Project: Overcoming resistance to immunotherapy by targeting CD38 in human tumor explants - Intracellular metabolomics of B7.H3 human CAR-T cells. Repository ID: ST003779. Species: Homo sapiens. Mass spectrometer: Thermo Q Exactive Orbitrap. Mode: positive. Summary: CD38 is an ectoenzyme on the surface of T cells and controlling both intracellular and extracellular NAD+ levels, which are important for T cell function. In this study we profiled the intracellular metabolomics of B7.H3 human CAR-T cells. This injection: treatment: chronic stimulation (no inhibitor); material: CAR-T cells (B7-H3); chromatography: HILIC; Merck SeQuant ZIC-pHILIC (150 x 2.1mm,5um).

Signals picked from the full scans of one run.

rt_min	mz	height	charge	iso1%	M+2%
2.02	256.127	3.9e5	-	-	-
2.02	564.359	3.8e5	-	-	-
2.02	142.032	3.5e5	-	-	-
2.02	505.212	3.4e5	-	-	-
2.02	161.042	3.4e5	-	-	-
2.02	308.233	2.6e5	-	-	-
2.02	242.175	2.5e5	-	-	-
2.04	432.280	1.6e6	-	-	-
2.04	137.082	1.6e6	-	-	-
2.04	259.119	1.4e6	-	-	-
2.04	476.307	9.6e5	1	28	-
2.04	334.140	7.3e5	-	-	-
2.04	280.129	6.5e5	-	-	-
2.04	216.196	5.9e5	-	-	-
2.04	144.113	3.4e5	-	-	-
2.04	145.097	2.8e5	-	-	-
2.04	234.134	2.6e5	-	-	-
2.04	177.128	2.4e5	-	-	-
2.04	228.124	2.3e5	-	-	-
2.06	331.140	1.7e6	-	-	-
2.06	240.232	1.3e6	1	16	-
2.06	360.061	1.0e6	-	-	-
2.06	234.087	8.0e5	-	-	-
2.06	269.186	5.2e5	-	-	-
2.06	237.170	4.8e5	-	-	-
2.06	183.102	4.2e5	-	-	-
2.06	211.071	3.8e5	-	-	-
2.06	290.269	3.0e5	-	-	-
2.06	254.111	2.7e5	-	-	-
2.06	123.081	2.5e5	-	-	-
2.09	103.087	2.1e6	-	-	-
2.09	313.130	1.5e6	1	21	-
2.09	266.173	6.6e5	-	-	-
2.09	198.185	5.2e5	-	-	-
2.09	223.108	4.6e5	-	-	-
2.09	317.161	3.4e5	-	-	-
2.09	433.284	3.0e5	-	-	-
2.09	180.175	2.7e5	-	-	-
2.11	193.144	1.7e6	-	-	-
2.11	158.118	7.1e5	-	-	-
